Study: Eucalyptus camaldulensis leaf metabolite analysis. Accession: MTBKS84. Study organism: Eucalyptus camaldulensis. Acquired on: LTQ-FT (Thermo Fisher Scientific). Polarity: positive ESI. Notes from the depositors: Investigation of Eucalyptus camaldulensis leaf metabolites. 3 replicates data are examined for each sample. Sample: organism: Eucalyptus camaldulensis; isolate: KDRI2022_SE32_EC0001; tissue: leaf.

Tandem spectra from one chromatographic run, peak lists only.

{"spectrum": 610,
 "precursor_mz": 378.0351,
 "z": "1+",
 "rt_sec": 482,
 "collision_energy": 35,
 "x": [309.9543],
 "height": [100]}

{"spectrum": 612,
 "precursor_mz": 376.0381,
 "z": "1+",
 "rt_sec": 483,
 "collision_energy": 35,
 "x": [307.9876],
 "height": [100]}

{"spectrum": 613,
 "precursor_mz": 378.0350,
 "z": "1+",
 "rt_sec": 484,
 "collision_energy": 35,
 "x": [309.9558],
 "height": [100]}

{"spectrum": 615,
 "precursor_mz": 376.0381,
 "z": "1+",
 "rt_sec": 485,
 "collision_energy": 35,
 "x": [307.9592],
 "height": [100]}

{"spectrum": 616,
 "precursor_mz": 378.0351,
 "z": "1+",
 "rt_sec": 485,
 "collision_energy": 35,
 "x": [309.9799],
 "height": [100]}

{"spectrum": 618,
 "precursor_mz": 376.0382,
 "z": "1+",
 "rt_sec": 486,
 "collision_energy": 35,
 "x": [308.0004],
 "height": [100]}

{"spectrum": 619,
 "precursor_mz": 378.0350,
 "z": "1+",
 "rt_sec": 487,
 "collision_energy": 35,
 "x": [309.9488],
 "height": [100]}

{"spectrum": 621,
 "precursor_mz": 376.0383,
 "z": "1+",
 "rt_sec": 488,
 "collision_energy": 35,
 "x": [307.9781],
 "height": [100]}

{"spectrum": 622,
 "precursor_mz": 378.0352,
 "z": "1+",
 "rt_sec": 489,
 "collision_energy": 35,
 "x": [309.9696],
 "height": [100]}

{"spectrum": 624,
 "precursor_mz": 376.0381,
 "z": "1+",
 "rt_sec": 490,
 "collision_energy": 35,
 "x": [307.9462],
 "height": [100]}

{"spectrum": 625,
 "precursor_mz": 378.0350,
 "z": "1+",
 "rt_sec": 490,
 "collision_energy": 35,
 "x": [309.9755],
 "height": [100]}

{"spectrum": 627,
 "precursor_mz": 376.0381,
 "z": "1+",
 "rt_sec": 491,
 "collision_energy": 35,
 "x": [307.9463],
 "height": [100]}

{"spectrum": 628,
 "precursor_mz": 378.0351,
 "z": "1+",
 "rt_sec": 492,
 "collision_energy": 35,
 "x": [309.9486],
 "height": [100]}

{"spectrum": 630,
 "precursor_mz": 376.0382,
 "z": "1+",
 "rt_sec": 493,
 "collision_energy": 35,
 "x": [307.9865],
 "height": [100]}

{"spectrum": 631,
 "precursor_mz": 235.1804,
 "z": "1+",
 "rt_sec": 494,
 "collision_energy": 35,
 "x": [86.0984],
 "height": [100]}

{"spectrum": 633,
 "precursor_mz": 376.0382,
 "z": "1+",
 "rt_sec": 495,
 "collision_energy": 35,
 "x": [307.9485],
 "height": [100]}

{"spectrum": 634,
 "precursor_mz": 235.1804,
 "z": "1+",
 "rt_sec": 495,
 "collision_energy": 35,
 "x": [86.1163],
 "height": [100]}

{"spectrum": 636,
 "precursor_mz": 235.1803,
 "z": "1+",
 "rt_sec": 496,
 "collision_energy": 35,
 "x": [86.1087],
 "height": [100]}

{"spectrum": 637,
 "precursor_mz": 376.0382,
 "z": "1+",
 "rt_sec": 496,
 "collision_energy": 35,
 "x": [307.9744],
 "height": [100]}

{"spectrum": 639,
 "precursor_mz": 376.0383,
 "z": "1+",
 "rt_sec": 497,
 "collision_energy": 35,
 "x": [307.9943],
 "height": [100]}

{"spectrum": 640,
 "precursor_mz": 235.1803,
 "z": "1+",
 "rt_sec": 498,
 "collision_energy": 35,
 "x": [86.0906],
 "height": [100]}

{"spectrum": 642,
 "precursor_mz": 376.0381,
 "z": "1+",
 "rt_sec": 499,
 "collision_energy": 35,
 "x": [308.0130],
 "height": [100]}

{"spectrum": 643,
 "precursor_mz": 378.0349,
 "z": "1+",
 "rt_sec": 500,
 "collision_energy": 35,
 "x": [309.9748],
 "height": [100]}

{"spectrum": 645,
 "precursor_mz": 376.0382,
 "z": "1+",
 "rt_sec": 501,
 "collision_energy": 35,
 "x": [307.9567],
 "height": [100]}

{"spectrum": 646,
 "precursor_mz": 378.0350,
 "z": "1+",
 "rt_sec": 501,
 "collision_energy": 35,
 "x": [309.9526],
 "height": [100]}

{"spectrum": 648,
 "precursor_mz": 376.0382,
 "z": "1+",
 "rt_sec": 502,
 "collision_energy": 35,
 "x": [307.9813],
 "height": [100]}

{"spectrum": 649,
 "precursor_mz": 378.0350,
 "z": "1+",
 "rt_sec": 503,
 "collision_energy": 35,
 "x": [309.9697],
 "height": [100]}

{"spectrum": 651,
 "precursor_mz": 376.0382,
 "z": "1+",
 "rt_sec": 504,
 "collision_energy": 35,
 "x": [307.9669],
 "height": [100]}

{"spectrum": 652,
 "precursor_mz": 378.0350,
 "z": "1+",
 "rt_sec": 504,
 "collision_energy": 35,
 "x": [309.9662],
 "height": [100]}

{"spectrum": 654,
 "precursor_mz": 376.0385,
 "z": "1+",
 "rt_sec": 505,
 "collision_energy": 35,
 "x": [307.9775],
 "height": [100]}

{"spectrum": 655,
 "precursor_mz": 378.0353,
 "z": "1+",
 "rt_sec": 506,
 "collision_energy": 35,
 "x": [309.9642],
 "height": [100]}

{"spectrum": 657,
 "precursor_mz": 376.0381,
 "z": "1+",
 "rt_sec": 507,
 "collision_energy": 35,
 "x": [307.9587],
 "height": [100]}

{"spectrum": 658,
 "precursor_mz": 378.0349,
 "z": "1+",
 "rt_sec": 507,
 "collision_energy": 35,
 "x": [310.0006],
 "height": [100]}

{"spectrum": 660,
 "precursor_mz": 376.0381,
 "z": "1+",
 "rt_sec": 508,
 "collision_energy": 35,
 "x": [307.9817],
 "height": [100]}

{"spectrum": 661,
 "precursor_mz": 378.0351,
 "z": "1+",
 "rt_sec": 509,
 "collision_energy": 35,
 "x": [309.9460],
 "height": [100]}

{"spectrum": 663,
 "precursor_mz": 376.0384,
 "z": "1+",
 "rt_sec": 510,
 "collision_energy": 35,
 "x": [307.9534],
 "height": [100]}

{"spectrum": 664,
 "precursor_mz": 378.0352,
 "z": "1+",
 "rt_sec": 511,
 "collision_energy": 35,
 "x": [309.9824],
 "height": [100]}

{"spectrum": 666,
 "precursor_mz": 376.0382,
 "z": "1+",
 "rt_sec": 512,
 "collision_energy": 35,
 "x": [307.9620],
 "height": [100]}

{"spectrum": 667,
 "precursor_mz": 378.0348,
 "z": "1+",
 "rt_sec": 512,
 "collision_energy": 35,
 "x": [309.9906],
 "height": [100]}

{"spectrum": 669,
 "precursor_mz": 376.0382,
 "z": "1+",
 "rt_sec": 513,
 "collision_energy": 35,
 "x": [307.9633],
 "height": [100]}
